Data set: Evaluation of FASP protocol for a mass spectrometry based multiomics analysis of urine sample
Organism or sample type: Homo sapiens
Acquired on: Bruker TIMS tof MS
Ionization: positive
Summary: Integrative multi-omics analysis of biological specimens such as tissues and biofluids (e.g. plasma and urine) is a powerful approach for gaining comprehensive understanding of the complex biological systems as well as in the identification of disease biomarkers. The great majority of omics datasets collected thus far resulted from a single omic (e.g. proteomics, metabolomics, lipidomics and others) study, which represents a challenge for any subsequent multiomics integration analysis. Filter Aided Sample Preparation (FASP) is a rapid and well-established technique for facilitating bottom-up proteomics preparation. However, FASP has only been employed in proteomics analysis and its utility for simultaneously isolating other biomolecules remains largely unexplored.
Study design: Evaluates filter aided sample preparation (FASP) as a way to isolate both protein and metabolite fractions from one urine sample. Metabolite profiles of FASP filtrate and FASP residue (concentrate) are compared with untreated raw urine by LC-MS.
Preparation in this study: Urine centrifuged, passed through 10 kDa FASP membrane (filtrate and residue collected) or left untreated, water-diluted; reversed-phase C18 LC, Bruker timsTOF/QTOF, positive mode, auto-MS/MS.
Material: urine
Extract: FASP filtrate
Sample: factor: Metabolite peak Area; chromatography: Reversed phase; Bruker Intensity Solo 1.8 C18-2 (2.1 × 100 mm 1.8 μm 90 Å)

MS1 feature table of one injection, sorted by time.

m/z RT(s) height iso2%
382.130 313 6.3e3 -
378.134 313 6.3e3 -
360.124 313 2.8e3 -
389.150 313 2.2e3 -
328.134 313 1.7e3 -
267.073 314 5.4e3 -
140.032 314 3.6e3 -
261.085 314 3.3e3 -
313.079 314 3.1e3 -
267.120 314 2.7e3 -
127.048 314 2.4e3 -
402.139 314 1.8e3 -
411.144 314 1.8e3 -
356.165 314 9.8e3 -
317.203 314 5.9e3 -
166.047 314 4.6e3 -
266.146 314 4.2e3 -
86.095 314 3.8e3 -
336.114 314 3.6e3 -
462.136 314 3.6e3 -
148.037 314 3.5e3 -
213.084 314 2.7e3 -
400.142 314 2.5e3 -
423.155 314 2.2e3 -
80.048 314 2.0e3 -
384.135 314 1.9e3 -
197.053 314 1.7e3 -
70.064 315 8.3e3 -
169.095 315 7.2e3 -
302.192 315 6.5e3 -
342.077 315 4.3e3 -
418.126 315 4.1e3 29
237.083 315 3.3e3 -
271.072 315 3.1e3 -
364.059 315 2.9e3 -
316.062 315 2.9e3 -
272.120 315 2.2e3 -
178.086 315 1.9e3 -
326.052 315 1.7e3 -
394.122 315 1.7e3 -
438.181 316 6.4e3 -
182.079 316 3.8e3 -
200.053 316 3.2e3 -
286.135 316 2.0e3 -
379.185 316 1.9e3 -
279.093 316 3.9e3 -
220.059 316 3.8e3 -
195.110 316 3.1e3 -
283.071 316 3.0e3 -
414.174 316 2.6e3 -
136.074 316 1.7e3 -
356.092 317 3.9e3 -
233.089 317 2.6e3 -
369.123 317 2.2e3 -
330.144 317 1.8e3 -
253.113 317 6.2e3 -
447.107 317 3.6e3 -
412.160 317 3.6e3 -
257.110 317 2.6e3 -
357.208 317 2.0e3 -
236.089 317 1.9e3 -
221.089 318 5.9e3 -
328.218 318 3.0e3 -
268.162 318 2.8e3 -
492.177 318 2.2e3 -
443.128 318 1.9e3 -
315.187 318 1.8e3 -
231.131 318 7.0e3 -
175.084 318 2.5e3 -
182.042 318 2.4e3 -
213.120 318 2.4e3 -
125.021 318 2.3e3 -
318.187 319 8.8e3 -
112.049 319 6.8e3 -
84.080 319 4.6e3 -
571.192 319 2.0e3 -
126.089 320 3.2e3 -
197.089 320 2.3e3 -
379.118 320 1.9e3 -
402.097 320 1.9e3 -
232.581 320 8.3e3 -
261.141 320 4.5e3 -
144.100 320 2.7e3 -
308.081 320 2.6e3 -
490.131 320 2.1e3 -
320.202 320 2.0e3 -
488.156 320 1.8e3 -
349.128 320 1.8e3 -
71.048 321 2.7e3 -
57.033 321 2.4e3 -
226.068 321 1.9e3 -
223.105 321 5.3e3 -
319.125 321 1.9e3 -
243.131 321 1.9e3 -
391.128 321 1.9e3 -
371.224 321 1.7e3 -
348.124 322 7.2e3 -
120.079 322 3.8e3 -
472.175 322 2.5e3 -
283.123 322 2.3e3 -
179.054 322 2.2e3 -
136.037 322 1.9e3 -
494.206 322 1.8e3 -
334.181 322 8.0e3 -
274.161 322 7.2e3 -
226.104 322 4.5e3 -
314.155 322 3.3e3 -
162.019 322 2.6e3 -
359.093 322 2.1e3 -
247.071 322 1.8e3 -
319.061 323 8.2e3 -
311.120 323 5.7e3 -
243.051 323 4.6e3 -
315.153 323 1.8e3 -
143.032 324 8.0e3 -
341.043 324 4.6e3 -
278.065 324 2.9e3 -
298.082 324 2.4e3 -
241.115 324 2.2e3 -
180.062 324 2.0e3 -
326.082 324 6.8e3 -
330.077 324 6.3e3 -
238.104 324 2.8e3 -
273.056 324 2.3e3 -
164.035 324 2.0e3 -
196.142 325 8.7e3 -
267.130 325 7.7e3 -
376.228 325 6.4e3 -
160.095 325 4.0e3 -
304.146 325 4.0e3 -
395.139 325 3.3e3 -
151.121 325 3.2e3 -
368.092 325 2.4e3 -
84.043 325 2.3e3 -
357.171 325 2.1e3 -
223.141 325 2.0e3 -
231.167 325 1.8e3 -
222.074 325 1.8e3 -
182.077 325 6.6e3 -
311.069 325 5.2e3 -
196.094 325 4.4e3 -
217.101 325 3.4e3 -
113.058 325 2.6e3 -
304.160 325 2.5e3 -
270.189 325 2.5e3 -
347.093 325 2.5e3 -
247.107 325 2.4e3 -
265.070 325 2.1e3 -
253.125 325 1.7e3 -
178.087 326 6.9e3 -
209.089 326 5.9e3 -
369.074 326 2.5e3 -
609.770 326 2.4e3 -
161.061 326 1.7e3 -
249.082 326 6.5e3 -
116.069 326 5.6e3 -
168.027 326 5.3e3 -
409.203 326 4.7e3 -
436.223 326 4.4e3 -
210.110 326 3.8e3 -
260.055 326 2.1e3 -
207.110 326 2.0e3 -
505.222 326 2.0e3 -
316.171 327 6.2e3 -
393.163 327 5.2e3 -
453.191 327 3.7e3 -
200.069 327 3.0e3 -
538.219 327 2.4e3 -
334.107 328 6.0e3 -
307.161 328 5.7e3 -
386.139 328 5.6e3 -
263.099 328 4.9e3 -
132.064 328 4.4e3 -
432.164 328 3.6e3 -
225.084 328 3.0e3 -
114.053 328 2.5e3 -
474.184 328 2.4e3 -
316.091 328 1.8e3 -
340.218 328 1.8e3 -
171.063 328 6.3e3 -
623.245 328 5.7e3 -
292.081 328 3.6e3 -
107.047 328 3.2e3 -
559.210 328 3.1e3 -
169.069 328 2.9e3 -
314.087 328 1.8e3 -
322.127 329 6.0e3 -
153.052 329 3.9e3 -
135.042 329 1.9e3 -
202.104 329 5.2e3 -
332.166 329 5.0e3 -
231.081 329 4.5e3 -
79.053 329 3.4e3 -
242.096 330 7.7e3 -
214.032 330 5.7e3 -
139.000 330 5.5e3 -
445.175 330 3.0e3 -
426.143 330 2.1e3 -
129.052 330 8.5e3 -
326.105 330 5.5e3 22
305.082 330 4.9e3 -
90.054 330 4.1e3 -
184.094 330 3.9e3 -
339.088 330 3.7e3 -
366.172 330 2.1e3 -
194.064 330 2.0e3 -
311.166 330 1.8e3 -
196.142 331 7.8e3 -
282.141 331 6.4e3 -
314.155 331 6.4e3 -
220.094 331 4.1e3 -
298.093 331 4.0e3 -
418.132 331 1.9e3 -
367.058 332 7.8e3 -
61.039 332 5.5e3 -
169.047 332 4.0e3 -
362.104 332 3.0e3 -
517.179 332 2.6e3 -
388.119 332 2.5e3 -
306.162 332 2.5e3 -
285.131 332 2.4e3 -
304.172 332 2.2e3 -
390.134 332 1.8e3 -
437.149 332 4.5e3 -
389.150 332 4.1e3 -
379.080 332 3.2e3 -
55.017 332 2.3e3 -
215.136 333 4.6e3 -
318.161 333 3.9e3 -
272.121 333 3.5e3 -
286.135 333 3.3e3 -
267.093 333 2.3e3 -
393.200 333 2.0e3 -
216.084 333 6.6e3 -
245.059 333 5.1e3 -
203.115 333 4.1e3 -
248.111 333 3.7e3 -
361.112 333 3.3e3 -
186.089 333 2.7e3 -
250.067 333 2.4e3 -
746.187 333 2.0e3 -
254.098 333 2.0e3 -
123.041 333 1.9e3 -
342.148 333 1.8e3 -
198.073 334 8.2e3 -
234.094 334 7.6e3 -
224.125 334 5.2e3 -
170.078 334 5.0e3 -
261.120 334 4.8e3 -
319.132 334 2.4e3 -
230.099 334 2.2e3 -
224.099 334 1.9e3 -
440.149 334 1.8e3 -
310.135 334 1.8e3 -
213.095 334 7.4e3 -
310.171 334 5.1e3 -
243.130 334 4.8e3 -
235.077 334 4.1e3 -
150.075 334 3.4e3 -
152.032 334 3.3e3 -
269.146 334 3.2e3 -
230.045 334 3.0e3 -
292.150 334 2.7e3 -
283.071 334 2.6e3 -
210.157 334 2.3e3 -
437.205 334 2.2e3 -
347.092 334 2.1e3 -
137.080 334 2.0e3 -
315.187 335 6.7e3 -
376.166 335 5.9e3 -
163.059 335 4.0e3 -
459.100 335 3.7e3 -
53.013 335 2.6e3 -
53.001 335 2.3e3 -
434.138 335 1.9e3 -
251.136 335 1.8e3 -
67.028 336 7.3e3 -
285.123 336 5.0e3 -
42.033 336 5.0e3 -
361.167 336 5.0e3 -
83.059 336 4.2e3 -
107.047 336 3.2e3 -
69.044 336 3.1e3 -
318.114 336 2.2e3 -
281.130 336 2.0e3 -
56.049 336 1.9e3 -
165.136 336 5.1e3 -
84.080 336 4.6e3 -
236.088 336 4.3e3 -
290.155 336 4.0e3 -
110.070 336 3.9e3 -
244.151 336 2.9e3 -
334.102 336 2.6e3 -
94.064 336 2.1e3 -
360.124 336 2.0e3 -
117.055 336 1.8e3 -
192.099 337 7.1e3 -
370.108 337 5.0e3 -
412.152 337 3.3e3 -
283.162 337 3.0e3 -
377.023 337 2.9e3 -
132.079 337 2.5e3 -
231.167 337 2.4e3 -
423.193 337 1.9e3 -
314.087 337 7.5e3 -
208.130 337 6.5e3 -
551.227 337 6.3e3 -
124.037 337 4.6e3 -
176.104 337 4.1e3 -
177.100 337 3.3e3 -
235.104 337 3.1e3 -
146.094 337 3.0e3 -
363.035 337 2.9e3 -
158.094 337 2.8e3 -
228.110 337 2.7e3 -
82.064 337 2.6e3 -
496.143 337 2.4e3 -
227.135 337 2.3e3 -
156.075 337 2.0e3 -
366.172 337 2.0e3 -
163.121 337 2.0e3 -
343.182 337 1.9e3 -
240.120 337 1.8e3 -
289.121 337 1.8e3 -
80.048 337 1.8e3 -
250.140 337 1.7e3 -
263.099 338 7.8e3 -
129.064 338 6.6e3 -
259.198 338 5.9e3 -
535.232 338 5.3e3 -
195.110 338 3.5e3 -
84.043 338 3.1e3 -
265.086 338 2.2e3 -
62.059 338 2.0e3 -
583.193 338 1.8e3 -
376.097 338 1.8e3 -
229.151 338 9.7e3 -
147.074 338 5.5e3 -
152.068 338 4.8e3 -
206.040 338 4.3e3 -
527.228 338 3.9e3 -
241.115 338 3.9e3 -
226.086 338 3.6e3 -
222.071 338 3.1e3 -
295.123 338 3.0e3 -
212.089 338 2.6e3 -
328.135 338 2.3e3 -
243.167 338 2.2e3 -
290.192 338 2.0e3 -
526.097 338 1.9e3 -
229.115 339 8.0e3 -
459.165 339 2.6e3 -
169.058 339 2.3e3 -
166.048 339 1.9e3 -
373.094 340 5.5e3 -
299.156 340 4.2e3 -
210.073 340 2.7e3 -
330.161 340 2.4e3 -
269.108 340 2.4e3 -
297.177 340 2.0e3 -
315.151 340 4.7e3 -
348.172 340 4.5e3 -
344.140 340 3.3e3 -
273.140 340 2.5e3 -
222.109 340 2.0e3 -
184.058 340 1.7e3 -
540.113 341 6.6e3 11
69.033 341 3.7e3 -
226.115 341 3.5e3 -
406.154 341 2.4e3 -
316.171 341 2.0e3 -
326.155 341 2.0e3 -
382.107 341 1.9e3 -
376.118 341 5.7e3 -
356.092 341 5.0e3 -
311.156 341 4.9e3 -
132.100 341 4.9e3 -
183.063 341 4.6e3 -
70.028 341 3.7e3 -
292.117 341 3.7e3 -
294.098 341 3.5e3 -
231.058 341 2.4e3 -
150.053 341 2.3e3 -
504.211 341 2.2e3 -
227.099 341 2.0e3 -
316.098 341 1.9e3 -
332.129 341 1.9e3 -
355.083 341 1.8e3 -
143.116 342 5.2e3 -
230.008 342 4.9e3 -
354.076 342 4.3e3 -
409.166 342 3.4e3 -
551.201 342 3.4e3 -
334.156 342 3.2e3 -
605.210 342 2.6e3 -
68.049 342 2.6e3 -
225.120 342 2.4e3 -
270.076 342 2.4e3 -
368.150 342 1.9e3 -
250.107 342 5.1e3 -
